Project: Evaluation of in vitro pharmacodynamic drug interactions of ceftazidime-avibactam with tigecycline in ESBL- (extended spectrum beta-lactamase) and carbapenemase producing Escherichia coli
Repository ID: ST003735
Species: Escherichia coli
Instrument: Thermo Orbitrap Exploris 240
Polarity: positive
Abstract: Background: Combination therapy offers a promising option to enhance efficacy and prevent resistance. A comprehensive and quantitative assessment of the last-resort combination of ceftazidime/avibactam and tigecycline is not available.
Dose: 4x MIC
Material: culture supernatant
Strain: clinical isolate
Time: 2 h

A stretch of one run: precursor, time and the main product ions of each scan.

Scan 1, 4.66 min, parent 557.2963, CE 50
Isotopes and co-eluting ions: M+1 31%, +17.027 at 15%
462.8818 (29), 294.0099 (35), 247.0259 (28), 237.7811 (27), 237.1820 (29), 84.0806 (33), 70.0652 (100)

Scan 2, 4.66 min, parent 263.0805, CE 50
70.0650 (100)

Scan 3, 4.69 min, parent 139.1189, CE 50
92.1101 (100), 54.0522 (4), 47.0531 (12), 44.0486 (5)

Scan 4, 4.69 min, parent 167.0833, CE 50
132.0524 (3), 121.0842 (100), 120.0807 (15), 108.0522 (2), 104.0575 (16), 103.0541 (3), 94.0733 (3)

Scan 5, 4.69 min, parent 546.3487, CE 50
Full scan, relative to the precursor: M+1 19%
229.1579 (16), 86.0966 (20), 70.0650 (100), 66.0455 (17)

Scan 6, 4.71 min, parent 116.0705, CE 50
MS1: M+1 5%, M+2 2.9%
116.0705 (19), 70.0650 (100)

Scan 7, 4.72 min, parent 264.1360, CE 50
71.0683 (35), 70.0650 (100)

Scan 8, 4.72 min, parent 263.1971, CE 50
70.0650 (100)

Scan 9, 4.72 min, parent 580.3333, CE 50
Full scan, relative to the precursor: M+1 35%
485.8809 (10), 228.4174 (100), 225.2531 (10), 94.6281 (10), 70.0651 (52), 68.7057 (10), 68.4998 (9)

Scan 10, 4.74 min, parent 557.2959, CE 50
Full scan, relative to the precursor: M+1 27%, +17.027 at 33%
240.7563 (30), 151.1321 (33), 137.1285 (32), 120.0808 (40), 117.0380 (30), 70.0652 (100)

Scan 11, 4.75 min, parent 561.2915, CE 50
230.1580 (14), 229.1537 (26), 187.1443 (15), 168.1799 (11), 117.9863 (9), 117.9698 (10), 71.0686 (23), 70.0650 (100)

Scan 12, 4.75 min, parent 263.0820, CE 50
228.4170 (5), 70.0650 (100)

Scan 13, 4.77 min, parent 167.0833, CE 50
121.0842 (100), 120.0807 (14), 108.0527 (3), 104.0575 (12), 103.0544 (2), 94.0733 (2)

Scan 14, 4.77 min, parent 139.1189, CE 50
92.1102 (100), 47.0532 (20), 46.0643 (5)

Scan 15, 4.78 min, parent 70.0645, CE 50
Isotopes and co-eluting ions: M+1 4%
70.0650 (100), 68.0493 (1), 43.0541 (1)

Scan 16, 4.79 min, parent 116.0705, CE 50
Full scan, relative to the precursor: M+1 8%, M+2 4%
116.0705 (19), 70.0650 (100)

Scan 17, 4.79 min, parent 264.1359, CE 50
71.0683 (37), 70.0650 (100)

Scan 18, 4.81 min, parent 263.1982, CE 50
70.0650 (100)

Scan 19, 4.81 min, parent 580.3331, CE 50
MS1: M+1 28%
370.2383 (9), 263.1381 (13), 255.4740 (10), 228.4170 (100), 152.6850 (9), 70.0650 (50)

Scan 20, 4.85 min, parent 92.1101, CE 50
92.1102 (43), 74.0868 (11), 47.0532 (100), 46.0642 (59), 44.0485 (33)

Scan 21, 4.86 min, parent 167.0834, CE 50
132.0526 (3), 121.0842 (100), 120.0808 (13), 108.0524 (2), 104.0574 (13), 103.0541 (2), 94.0733 (2)

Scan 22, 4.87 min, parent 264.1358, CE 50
71.0683 (39), 70.0650 (100)

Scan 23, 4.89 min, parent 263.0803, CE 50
70.0650 (100)

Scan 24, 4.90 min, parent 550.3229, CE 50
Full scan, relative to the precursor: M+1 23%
263.1395 (18), 167.9813 (7), 136.9862 (7), 70.0650 (100)

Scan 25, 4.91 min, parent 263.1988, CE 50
70.0650 (100)

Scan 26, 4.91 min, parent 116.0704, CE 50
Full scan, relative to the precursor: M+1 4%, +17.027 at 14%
116.0705 (19), 70.0650 (100)

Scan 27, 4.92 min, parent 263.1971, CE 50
70.0650 (100)

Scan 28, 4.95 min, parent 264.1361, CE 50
71.0684 (37), 70.0651 (100)

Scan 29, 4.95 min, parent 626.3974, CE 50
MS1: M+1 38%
256.1788 (95), 197.1294 (60), 195.7977 (47), 70.0650 (100)

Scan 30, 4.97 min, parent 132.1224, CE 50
86.0963 (100), 44.0494 (12), 43.0542 (4), 41.0386 (2)

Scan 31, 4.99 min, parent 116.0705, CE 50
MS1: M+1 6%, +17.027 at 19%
116.0706 (19), 70.0651 (100)

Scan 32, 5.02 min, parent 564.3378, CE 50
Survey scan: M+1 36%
411.9928 (31), 311.1019 (43), 214.9316 (39), 205.2462 (32), 86.0961 (45), 70.0652 (100)

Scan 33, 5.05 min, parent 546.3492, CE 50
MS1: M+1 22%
450.0992 (55), 348.2719 (52), 137.8723 (48), 86.0966 (60), 70.0651 (100)

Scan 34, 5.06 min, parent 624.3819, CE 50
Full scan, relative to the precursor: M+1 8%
451.8092 (47), 254.1613 (84), 195.1128 (76), 70.0651 (100)

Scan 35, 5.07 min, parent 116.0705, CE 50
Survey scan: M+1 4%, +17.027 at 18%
116.0705 (19), 70.0650 (100)

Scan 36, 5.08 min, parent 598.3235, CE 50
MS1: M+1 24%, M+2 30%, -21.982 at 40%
351.1793 (18), 155.0812 (16), 70.8981 (19), 70.0650 (100)

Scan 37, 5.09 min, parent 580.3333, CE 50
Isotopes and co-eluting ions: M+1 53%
263.1386 (17), 252.7371 (10), 112.9001 (9), 70.0649 (100)

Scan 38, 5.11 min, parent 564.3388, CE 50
228.4172 (100), 186.7192 (5), 163.5544 (4), 160.2636 (5), 92.1744 (4), 70.0651 (14), 65.6577 (4), 64.7021 (4), 61.2865 (4)

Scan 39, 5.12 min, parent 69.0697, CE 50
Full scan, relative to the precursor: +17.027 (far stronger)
69.0699 (14), 41.0385 (100)

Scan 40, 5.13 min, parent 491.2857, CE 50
365.3697 (33), 147.0247 (30), 70.0652 (100), 55.0062 (31)

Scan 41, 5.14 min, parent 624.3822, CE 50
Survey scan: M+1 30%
555.6630 (13), 442.5605 (12), 228.4251 (100), 228.3943 (24), 195.1118 (20), 98.9787 (13), 84.1884 (10), 72.1587 (12)

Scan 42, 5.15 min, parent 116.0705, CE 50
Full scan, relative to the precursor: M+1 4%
116.0705 (21), 70.0650 (100)

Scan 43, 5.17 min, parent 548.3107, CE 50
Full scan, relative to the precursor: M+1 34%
330.6754 (81), 171.8008 (73), 167.8373 (73), 132.0378 (93), 86.0966 (100), 70.0650 (87), 58.8969 (63)

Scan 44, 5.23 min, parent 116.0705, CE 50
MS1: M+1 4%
116.0706 (21), 70.0651 (100)

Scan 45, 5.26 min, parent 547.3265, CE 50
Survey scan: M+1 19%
303.5573 (6), 228.4176 (100), 228.3918 (8), 153.5333 (6), 116.0711 (6), 70.0651 (10)

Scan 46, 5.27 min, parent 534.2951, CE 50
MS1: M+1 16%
492.2036 (10), 242.3101 (12), 228.4310 (100), 228.3981 (52), 225.2205 (11), 74.7787 (10), 69.1109 (9)

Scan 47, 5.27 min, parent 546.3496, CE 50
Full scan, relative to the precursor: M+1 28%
121.8424 (48), 118.0078 (46), 116.0702 (89), 89.0188 (41), 86.0964 (94), 70.0649 (100)

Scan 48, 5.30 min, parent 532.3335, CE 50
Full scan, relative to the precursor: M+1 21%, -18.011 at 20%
320.9417 (30), 215.1390 (56), 116.0709 (72), 72.0808 (63), 70.0653 (100)

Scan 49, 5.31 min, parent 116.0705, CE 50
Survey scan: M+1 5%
116.0706 (21), 70.0651 (100)

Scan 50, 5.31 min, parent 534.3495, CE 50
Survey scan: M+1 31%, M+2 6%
159.1132 (45), 86.0966 (34), 77.0865 (34), 72.0807 (100), 59.0153 (36)

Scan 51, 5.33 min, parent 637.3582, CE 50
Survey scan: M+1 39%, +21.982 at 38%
263.7624 (47), 240.0086 (44), 172.1149 (44), 90.9305 (53), 86.0964 (81), 72.0804 (49), 70.0651 (100)

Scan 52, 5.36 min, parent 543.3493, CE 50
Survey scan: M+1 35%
486.5388 (68), 285.1127 (64), 268.7540 (83), 240.9995 (66), 226.1553 (79), 209.1293 (100), 86.0966 (79), 80.9348 (66), 70.0652 (91)

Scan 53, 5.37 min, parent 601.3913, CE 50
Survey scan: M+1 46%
466.3403 (37), 413.9148 (30), 387.0366 (34), 228.1709 (100), 215.1387 (61), 211.1444 (39), 126.1352 (32), 86.0965 (64), 72.0809 (43)

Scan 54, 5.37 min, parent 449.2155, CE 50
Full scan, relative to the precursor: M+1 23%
449.2184 (51), 439.7952 (25), 230.1517 (24), 84.0807 (27), 70.0651 (100)

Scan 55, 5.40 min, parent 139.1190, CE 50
92.1102 (100), 74.0866 (21), 47.0532 (13), 44.0487 (4)

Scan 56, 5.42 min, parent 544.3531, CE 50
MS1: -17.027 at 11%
487.5417 (47), 415.6817 (47), 228.1698 (100), 227.1578 (71), 84.0806 (68), 72.0808 (68), 70.0652 (91)

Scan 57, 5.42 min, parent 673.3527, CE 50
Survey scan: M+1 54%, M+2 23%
478.4044 (10), 257.0654 (9), 228.4354 (67), 228.4026 (100), 180.4444 (8), 159.5909 (8), 106.6895 (9)

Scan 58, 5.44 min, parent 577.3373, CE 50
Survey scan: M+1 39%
246.6655 (14), 229.1417 (14), 228.4626 (28), 228.4168 (100), 228.3623 (22), 228.1715 (15), 115.2768 (14), 114.7164 (15), 85.5786 (14)

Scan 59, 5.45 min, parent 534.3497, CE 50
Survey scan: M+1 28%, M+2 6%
232.0670 (30), 159.1127 (73), 86.0963 (48), 82.9139 (33), 72.0808 (100), 70.0654 (35)

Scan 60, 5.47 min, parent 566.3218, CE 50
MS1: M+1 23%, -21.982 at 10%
203.1530 (33), 159.1135 (31), 113.8971 (32), 72.0807 (100), 70.0652 (39)
